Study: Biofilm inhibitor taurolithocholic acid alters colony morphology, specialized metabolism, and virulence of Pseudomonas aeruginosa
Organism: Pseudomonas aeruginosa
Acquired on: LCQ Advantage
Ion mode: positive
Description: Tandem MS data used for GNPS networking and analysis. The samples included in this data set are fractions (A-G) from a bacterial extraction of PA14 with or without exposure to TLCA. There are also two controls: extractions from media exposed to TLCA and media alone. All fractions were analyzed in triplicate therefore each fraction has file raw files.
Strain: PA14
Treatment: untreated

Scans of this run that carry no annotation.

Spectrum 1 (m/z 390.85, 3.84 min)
m/z | Abundance
112.51 | 413
148.86 | 10000
162.85 | 201
166.07 | 332
166.68 | 4280
259.73 | 346
260.40 | 1383
278.59 | 7148

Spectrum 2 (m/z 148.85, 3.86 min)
m/z | Abundance
92.72 | 473
101.48 | 1313
102.55 | 953
104.66 | 509
116.48 | 10000
129.36 | 520
130.64 | 1128
133.68 | 1445
134.50 | 2151
138.36 | 1416
148.89 | 6064

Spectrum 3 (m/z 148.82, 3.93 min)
m/z | Abundance
72.84 | 494
104.83 | 716
116.57 | 9078
129.70 | 2459
130.65 | 409
132.63 | 565
133.96 | 303
134.65 | 1688
148.84 | 10000

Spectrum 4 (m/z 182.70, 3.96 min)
m/z | Abundance
126.67 | 1300
153.86 | 246
154.65 | 10000
164.77 | 243
182.67 | 1256

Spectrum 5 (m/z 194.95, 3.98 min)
m/z | Abundance
148.67 | 2903
150.77 | 1226
152.61 | 887
161.80 | 2120
162.53 | 10000
164.76 | 285
166.51 | 744
175.67 | 2642
176.64 | 2817
180.40 | 2452
194.83 | 2039

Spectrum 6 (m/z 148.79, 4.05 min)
m/z | Abundance
80.89 | 271
99.67 | 439
115.90 | 621
116.54 | 10000
120.84 | 1257
130.94 | 1000
133.55 | 534
134.38 | 4514
148.81 | 5728

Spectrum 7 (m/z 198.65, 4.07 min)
m/z | Abundance
84.39 | 2108
120.55 | 3098
136.83 | 673
141.23 | 2136
154.96 | 2566
159.86 | 4023
161.37 | 1614
162.33 | 8022
162.94 | 6206
165.66 | 5820
166.58 | 8359
180.58 | 6953
184.32 | 1206
198.53 | 10000

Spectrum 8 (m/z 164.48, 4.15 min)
m/z | Abundance
89.45 | 1680
100.79 | 282
106.61 | 724
116.02 | 1153
119.47 | 442
120.72 | 2074
127.65 | 666
131.67 | 2052
132.66 | 10000
133.51 | 4012
136.75 | 519
146.81 | 1188
149.70 | 1240
150.46 | 4111
164.83 | 1787

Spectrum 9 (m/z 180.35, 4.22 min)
m/z | Abundance
94.42 | 890
105.00 | 472
122.68 | 907
124.91 | 626
134.81 | 463
147.76 | 1037
148.57 | 404
149.40 | 1216
161.81 | 1469
162.76 | 10000
165.34 | 1746
166.38 | 1893
180.68 | 3799

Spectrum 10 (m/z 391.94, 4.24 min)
m/z | Abundance
112.49 | 513
148.86 | 8291
149.93 | 617
166.16 | 809
166.77 | 3098
258.91 | 249
259.72 | 900
260.42 | 3569
261.32 | 203
278.61 | 10000
279.57 | 586

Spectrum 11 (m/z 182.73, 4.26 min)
m/z | Abundance
126.65 | 1383
153.83 | 268
154.66 | 10000
167.48 | 355
182.69 | 1799

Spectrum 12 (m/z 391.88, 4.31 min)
m/z | Abundance
112.55 | 430
148.84 | 9351
150.15 | 205
166.64 | 3752
258.63 | 211
260.25 | 6157
278.01 | 1261
278.64 | 10000
279.71 | 538

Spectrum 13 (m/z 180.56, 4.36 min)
m/z | Abundance
68.63 | 1423
104.72 | 2866
108.80 | 520
120.78 | 2008
122.72 | 242
134.80 | 1504
138.98 | 463
146.67 | 588
148.06 | 3528
149.47 | 2603
162.57 | 10000
165.38 | 1157
166.63 | 1166
180.94 | 8159

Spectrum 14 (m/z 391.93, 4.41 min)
m/z | Abundance
112.48 | 804
148.87 | 8354
149.85 | 486
162.89 | 206
166.65 | 4094
167.65 | 220
237.02 | 225
259.46 | 762
260.36 | 3474
277.46 | 335
278.61 | 10000
279.72 | 364

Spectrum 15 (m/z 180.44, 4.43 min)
m/z | Abundance
96.70 | 1040
104.75 | 2183
105.74 | 950
106.81 | 1111
122.67 | 5327
133.33 | 1359
134.67 | 5811
136.75 | 1061
138.58 | 5210
147.92 | 5522
148.62 | 3960
149.51 | 1571
152.64 | 3889
162.65 | 10000
164.83 | 7964
166.80 | 1635
178.68 | 4541
180.13 | 4834

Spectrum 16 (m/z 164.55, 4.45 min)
m/z | Abundance
89.64 | 771
104.69 | 789
119.66 | 1223
120.60 | 776
126.54 | 228
131.63 | 2643
132.60 | 10000
133.57 | 3028
135.62 | 551
137.20 | 314
146.65 | 849
149.57 | 2543
150.53 | 6953
158.20 | 691
164.54 | 3330

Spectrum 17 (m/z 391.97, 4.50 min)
m/z | Abundance
112.58 | 422
148.87 | 10000
149.86 | 623
166.66 | 4473
167.82 | 458
258.98 | 269
259.61 | 421
260.40 | 3909
261.52 | 278
278.62 | 8672
279.57 | 687

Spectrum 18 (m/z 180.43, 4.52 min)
m/z | Abundance
104.69 | 541
105.55 | 2272
106.71 | 701
122.60 | 1830
132.48 | 321
134.87 | 3367
148.08 | 461
149.15 | 4626
151.20 | 1737
152.55 | 646
162.68 | 10000
165.61 | 1274
166.53 | 1982
178.92 | 1042

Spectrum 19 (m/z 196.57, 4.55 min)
m/z | Abundance
152.93 | 226
160.53 | 279
162.89 | 311
163.57 | 10000
164.66 | 854
176.48 | 333
178.29 | 1415
178.94 | 419
180.02 | 430
181.20 | 3352
196.81 | 718

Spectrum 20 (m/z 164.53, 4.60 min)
m/z | Abundance
101.61 | 762
104.82 | 297
105.67 | 734
107.48 | 779
120.53 | 1392
131.40 | 1283
132.57 | 10000
133.61 | 1454
145.77 | 567
146.87 | 417
148.53 | 858
149.55 | 3381
150.55 | 6231
162.90 | 699
164.43 | 2226

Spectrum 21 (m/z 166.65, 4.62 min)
m/z | Abundance
56.80 | 743
104.56 | 3384
105.16 | 499
105.82 | 363
110.91 | 590
119.85 | 502
122.63 | 762
133.51 | 434
134.55 | 10000
136.79 | 729
137.59 | 713
148.70 | 8066
150.77 | 471
152.41 | 7866
164.34 | 522
166.47 | 2004

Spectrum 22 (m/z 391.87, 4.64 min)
m/z | Abundance
112.01 | 408
148.85 | 9810
149.86 | 291
166.63 | 4670
259.27 | 387
260.38 | 2410
277.89 | 219
278.62 | 10000

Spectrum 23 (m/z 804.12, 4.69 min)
m/z | Abundance
405.76 | 1011
412.87 | 10000
706.29 | 210
717.25 | 727
740.29 | 676
784.64 | 256

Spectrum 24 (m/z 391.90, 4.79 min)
m/z | Abundance
112.29 | 460
148.86 | 10000
150.03 | 543
166.64 | 3357
258.26 | 361
260.06 | 2612
260.73 | 1372
277.08 | 213
278.61 | 8398
279.66 | 605
384.84 | 234

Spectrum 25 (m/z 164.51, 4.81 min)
m/z | Abundance
93.06 | 2186
104.74 | 2162
105.37 | 1214
117.62 | 433
118.65 | 311
120.65 | 209
131.71 | 6878
132.63 | 10000
133.48 | 3034
134.44 | 325
138.36 | 888
147.05 | 1252
148.68 | 456
149.66 | 6181
150.60 | 9312
164.61 | 2088

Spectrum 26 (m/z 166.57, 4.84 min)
m/z | Abundance
74.68 | 1326
96.71 | 549
104.56 | 6765
106.26 | 2016
119.77 | 1433
120.66 | 965
122.63 | 3216
133.73 | 1767
134.47 | 3051
138.58 | 599
148.76 | 6495
152.36 | 10000
166.94 | 1240

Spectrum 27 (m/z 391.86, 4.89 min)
m/z | Abundance
112.59 | 531
148.88 | 10000
149.85 | 500
166.67 | 3850
167.77 | 254
197.19 | 226
260.31 | 4983
278.05 | 601
278.69 | 9565
279.59 | 394

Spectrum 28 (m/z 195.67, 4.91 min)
m/z | Abundance
89.72 | 392
106.53 | 282
120.90 | 575
134.92 | 601
161.59 | 374
162.88 | 1575
163.59 | 10000
176.78 | 296
180.53 | 2688
181.34 | 4116
195.68 | 1571

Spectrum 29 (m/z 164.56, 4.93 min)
m/z | Abundance
86.56 | 295
104.76 | 1657
117.25 | 507
119.65 | 570
120.49 | 443
131.70 | 5643
132.64 | 7384
133.60 | 1619
135.61 | 467
146.64 | 820
149.44 | 7456
150.52 | 10000
162.66 | 1224
164.65 | 3800

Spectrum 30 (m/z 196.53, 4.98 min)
m/z | Abundance
70.76 | 243
111.80 | 250
149.55 | 256
160.65 | 581
163.63 | 10000
164.70 | 428
166.54 | 343
178.88 | 533
181.37 | 3108
188.69 | 269
194.58 | 333
196.80 | 421

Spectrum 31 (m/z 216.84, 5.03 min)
m/z | Abundance
110.42 | 1238
112.86 | 756
118.64 | 365
142.77 | 497
146.79 | 713
148.78 | 346
151.13 | 609
180.60 | 2144
184.47 | 2542
188.69 | 1387
197.39 | 3252
198.78 | 10000
202.51 | 1434
206.61 | 2228
216.78 | 7539

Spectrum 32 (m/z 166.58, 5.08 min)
m/z | Abundance
73.71 | 2407
80.50 | 938
104.71 | 2181
106.90 | 1236
119.72 | 6140
120.53 | 566
132.45 | 526
133.67 | 3839
134.57 | 6476
138.67 | 1366
148.59 | 10000
149.94 | 422
151.39 | 886
152.39 | 8916
154.28 | 808
166.93 | 3067

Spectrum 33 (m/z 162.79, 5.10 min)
m/z | Abundance
100.61 | 901
104.63 | 244
106.55 | 2103
118.68 | 1405
120.28 | 310
120.91 | 629
130.00 | 2759
130.86 | 2834
134.80 | 435
144.59 | 1794
148.55 | 1517
149.83 | 606
162.76 | 10000

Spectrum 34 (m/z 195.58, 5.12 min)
m/z | Abundance
88.72 | 559
122.89 | 460
132.64 | 1272
150.19 | 676
161.14 | 1489
162.50 | 4661
163.51 | 10000
176.85 | 1518
178.89 | 951
180.47 | 3969
181.37 | 3919
183.27 | 939
193.72 | 1288
195.84 | 2331

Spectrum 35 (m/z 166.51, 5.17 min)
m/z | Abundance
104.75 | 5423
106.83 | 1030
119.86 | 6076
120.53 | 2024
122.12 | 1060
130.55 | 2900
133.56 | 4016
134.76 | 7346
137.78 | 2918
138.84 | 314
147.50 | 830
148.68 | 9823
152.40 | 10000
157.73 | 811
166.51 | 2743

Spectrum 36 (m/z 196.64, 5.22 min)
m/z | Abundance
96.59 | 360
100.72 | 358
104.47 | 295
112.09 | 415
140.60 | 261
150.61 | 900
160.66 | 368
163.52 | 10000
164.64 | 2422
169.21 | 420
178.64 | 1231
179.50 | 459
180.82 | 1304
181.43 | 3894
182.45 | 664
186.49 | 341
196.24 | 1439
196.84 | 1010

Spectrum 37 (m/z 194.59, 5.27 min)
m/z | Abundance
98.57 | 325
105.78 | 205
112.99 | 376
148.73 | 684
153.22 | 399
158.69 | 380
161.57 | 10000
162.77 | 1608
166.82 | 2632
175.73 | 999
176.63 | 2274
179.52 | 3440
180.34 | 702
194.29 | 1249
194.93 | 2749

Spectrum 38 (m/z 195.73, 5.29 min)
m/z | Abundance
120.68 | 887
132.52 | 530
136.64 | 447
150.81 | 222
162.69 | 1249
163.55 | 10000
173.81 | 372
176.54 | 779
178.03 | 767
178.76 | 357
181.25 | 5933
192.03 | 562
195.63 | 562

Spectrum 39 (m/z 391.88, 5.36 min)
m/z | Abundance
112.59 | 424
148.83 | 7705
149.82 | 265
166.64 | 3894
167.57 | 205
258.49 | 229
259.17 | 382
260.30 | 3865
261.53 | 335
278.61 | 10000
279.73 | 555

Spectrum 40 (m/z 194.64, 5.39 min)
m/z | Abundance
88.67 | 1214
131.50 | 1152
132.66 | 1748
136.78 | 2020
148.57 | 764
150.55 | 746
159.34 | 3642
161.49 | 5524
162.70 | 3791
163.84 | 1300
166.18 | 514
168.47 | 1257
176.48 | 5292
179.47 | 10000
180.32 | 1314
194.84 | 3143

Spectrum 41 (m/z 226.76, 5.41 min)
m/z | Abundance
122.62 | 1469
126.92 | 277
140.82 | 648
148.92 | 1433
152.78 | 801
166.59 | 377
176.93 | 540
180.59 | 477
190.40 | 7661
191.80 | 937
194.73 | 2006
198.72 | 1476
208.73 | 10000
212.29 | 934
226.38 | 1696

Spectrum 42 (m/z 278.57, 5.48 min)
m/z | Abundance
148.24 | 1204
148.85 | 4448
166.51 | 3110
179.94 | 593
203.17 | 5708
204.14 | 10000
204.77 | 1611
206.23 | 1293
208.16 | 1990
213.91 | 238
222.75 | 2137
254.41 | 609
259.99 | 1123
272.39 | 5557
278.78 | 7393

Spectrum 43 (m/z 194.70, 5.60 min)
m/z | Abundance
132.69 | 1733
148.67 | 652
161.50 | 7876
162.59 | 2478
166.71 | 3103
170.33 | 1906
173.92 | 419
176.70 | 1511
178.28 | 724
179.41 | 10000
180.43 | 2563
189.83 | 608
192.48 | 844
194.91 | 3650

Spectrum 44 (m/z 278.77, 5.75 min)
m/z | Abundance
133.61 | 1233
148.62 | 2678
166.48 | 7080
202.98 | 1366
203.77 | 780
204.56 | 10000
232.76 | 981
246.58 | 400
250.54 | 2052
256.59 | 1624
260.92 | 1028
263.26 | 1293
264.32 | 1766
278.59 | 613

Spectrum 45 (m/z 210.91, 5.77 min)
m/z | Abundance
85.84 | 342
97.04 | 528
98.35 | 212
134.30 | 1741
148.79 | 10000
149.87 | 245
150.76 | 627
156.49 | 574
174.92 | 660
178.60 | 1416
182.64 | 420
192.59 | 2939
193.72 | 1121
196.02 | 447
210.76 | 786

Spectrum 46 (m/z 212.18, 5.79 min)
m/z | Abundance
136.59 | 1005
148.87 | 940
150.08 | 510
166.12 | 2186
168.60 | 1223
179.41 | 895
193.60 | 435
194.71 | 10000
211.89 | 2617

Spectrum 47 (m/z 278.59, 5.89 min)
m/z | Abundance
148.79 | 9248
166.57 | 2673
203.07 | 1835
204.45 | 10000
224.73 | 763
260.58 | 2996
262.73 | 2930
268.88 | 4351
278.80 | 4719

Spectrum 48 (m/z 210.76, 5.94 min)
m/z | Abundance
96.72 | 591
122.63 | 565
123.90 | 1067
145.27 | 685
147.05 | 519
148.85 | 10000
163.67 | 472
164.42 | 349
165.46 | 1042
167.17 | 1324
178.71 | 544
182.95 | 2323
184.34 | 801
192.86 | 4070
193.56 | 641
194.99 | 522
196.29 | 400
210.88 | 1720

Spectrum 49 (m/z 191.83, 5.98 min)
m/z | Abundance
114.56 | 3118
115.77 | 2048
130.29 | 3777
159.35 | 4799
172.77 | 3221
173.69 | 1193
174.81 | 2831
177.26 | 4799
177.89 | 3319
178.68 | 1725
181.66 | 1268
191.66 | 10000

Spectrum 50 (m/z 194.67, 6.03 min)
m/z | Abundance
88.61 | 2393
101.58 | 366
116.68 | 341
150.68 | 470
161.55 | 5684
162.72 | 10000
166.79 | 500
176.75 | 4067
179.65 | 7852
180.47 | 2177
194.89 | 5605

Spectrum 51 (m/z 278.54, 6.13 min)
m/z | Abundance
148.88 | 2385
162.79 | 396
166.55 | 872
202.86 | 416
204.48 | 10000
228.71 | 485
249.35 | 912
250.54 | 1570
260.76 | 1019
263.45 | 1116
264.56 | 922
278.79 | 1111

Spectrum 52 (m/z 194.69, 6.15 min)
m/z | Abundance
86.62 | 1109
88.91 | 734
150.71 | 988
160.36 | 875
161.54 | 10000
162.62 | 4324
176.51 | 5791
178.81 | 641
179.54 | 7446
180.35 | 4109
192.65 | 467
194.73 | 5903

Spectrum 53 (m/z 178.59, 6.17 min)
m/z | Abundance
84.82 | 1598
104.86 | 9141
132.48 | 481
137.58 | 1810
146.50 | 1998
149.21 | 3003
150.89 | 4346
160.91 | 4382
163.55 | 10000
164.44 | 2981
168.47 | 1771
178.77 | 1160

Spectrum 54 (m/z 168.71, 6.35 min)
m/z | Abundance
82.53 | 493
106.76 | 851
108.88 | 919
126.66 | 840
135.39 | 1069
136.62 | 1827
139.29 | 1416
150.63 | 10000
154.30 | 1853
168.85 | 6187

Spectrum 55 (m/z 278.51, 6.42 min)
m/z | Abundance
148.83 | 2476
166.62 | 372
187.86 | 490
202.01 | 432
204.54 | 10000
222.81 | 822
249.50 | 532
255.36 | 2607
263.35 | 547
264.41 | 2822
278.88 | 328

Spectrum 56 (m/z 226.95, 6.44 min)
m/z | Abundance
113.99 | 5874
136.78 | 815
179.52 | 408
180.36 | 858
190.44 | 446
194.51 | 1991
208.78 | 10000
215.95 | 1731

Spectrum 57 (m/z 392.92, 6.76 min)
m/z | Abundance
113.27 | 862
148.77 | 10000
149.76 | 5742
150.73 | 360
162.95 | 856
166.65 | 4456
167.70 | 2717
168.68 | 706
199.21 | 444
260.49 | 2208
261.19 | 8228
278.67 | 5601
279.70 | 9517
280.83 | 757
308.96 | 402
327.74 | 884
333.56 | 352
355.75 | 696

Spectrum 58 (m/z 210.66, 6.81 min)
m/z | Abundance
99.74 | 502
122.67 | 1199
148.80 | 10000
152.82 | 626
164.84 | 927
168.84 | 230
177.55 | 867
180.65 | 1500
190.98 | 712
192.79 | 5898
196.56 | 3054
201.53 | 620
211.00 | 602

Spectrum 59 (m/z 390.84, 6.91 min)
m/z | Abundance
112.45 | 461
148.21 | 365
148.88 | 10000
166.63 | 5303
168.77 | 210
258.72 | 369
260.36 | 2059
277.92 | 245
278.60 | 6836
331.10 | 435
368.52 | 341

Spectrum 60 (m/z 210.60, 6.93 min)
m/z | Abundance
121.75 | 328
125.77 | 554
140.77 | 867
148.81 | 10000
154.87 | 997
164.68 | 1235
175.00 | 728
178.62 | 773
192.44 | 5127
193.13 | 628
195.30 | 2130
196.44 | 1326
211.00 | 2361
